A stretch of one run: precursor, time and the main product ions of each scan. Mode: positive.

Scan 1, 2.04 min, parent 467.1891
70.0655 10
86.0966 7
152.8336 7
175.1233 14
237.1240 8
279.1344 22
279.6970 7
287.1257 8
319.1135 7
326.1003 7
336.1473 8
373.1941 8
426.9662 7
467.1891 100

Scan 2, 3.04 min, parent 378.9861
255.0649 21
299.0292 100
300.0329 16
335.0225 5
378.9844 5

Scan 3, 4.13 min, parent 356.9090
59.9356 5
80.9479 8
82.9451 8
90.9767 100
220.9346 68
245.3055 6
288.9222 22
293.8070 7

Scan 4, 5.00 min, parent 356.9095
55.0048 4
71.9549 4
80.9481 6
85.8999 4
90.9767 100
96.9217 6
106.8897 5
178.1308 4
220.9348 54
225.9360 6
288.9225 16
329.4086 7
345.7648 5

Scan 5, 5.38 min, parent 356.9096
73.9611 6
82.9450 7
90.9767 100
182.0030 7
220.9348 63
235.9661 6
273.8697 7
288.9221 31
311.8643 6
343.9616 7

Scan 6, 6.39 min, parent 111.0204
58.0657 4
69.0451 4
70.0655 9
72.9374 3
77.9989 3
87.0042 49
88.0043 100
89.0021 43
96.0094 6
97.0096 49
98.0074 24

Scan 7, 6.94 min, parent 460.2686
53.0509 4
59.0656 4
61.0175 4
73.0286 5
89.0596 5
119.0857 100
120.0891 8
135.0808 13
184.8895 20
218.7849 5
229.8991 5
246.2319 5
343.9192 5
346.7896 9

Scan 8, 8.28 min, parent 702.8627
90.9766 44
158.9642 53
226.9516 100
227.9544 4
256.3104 5
289.9499 4
325.2479 4
362.9266 10
367.2474 4
388.9933 4
503.6721 4
515.7298 4
615.7007 4
683.5140 4

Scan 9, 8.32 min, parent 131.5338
88.0043 100
89.0020 43
97.0096 38
98.0073 16
100.0139 4
115.9642 42
116.9720 4
117.9596 17

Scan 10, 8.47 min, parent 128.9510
77.9989 9
86.0065 7
87.0041 100
88.9526 8
96.0094 10
111.9685 6
112.9669 4
113.9639 77

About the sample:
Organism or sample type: Mus musculus
Mass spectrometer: Q Exactive
Preparation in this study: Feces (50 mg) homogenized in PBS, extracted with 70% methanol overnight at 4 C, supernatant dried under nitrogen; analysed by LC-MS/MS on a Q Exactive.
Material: feces
Treatment: mono-colonized with Lactobacillus rhamnosus
Dataset: Mono-Colonized GF Reporter Mice
Repository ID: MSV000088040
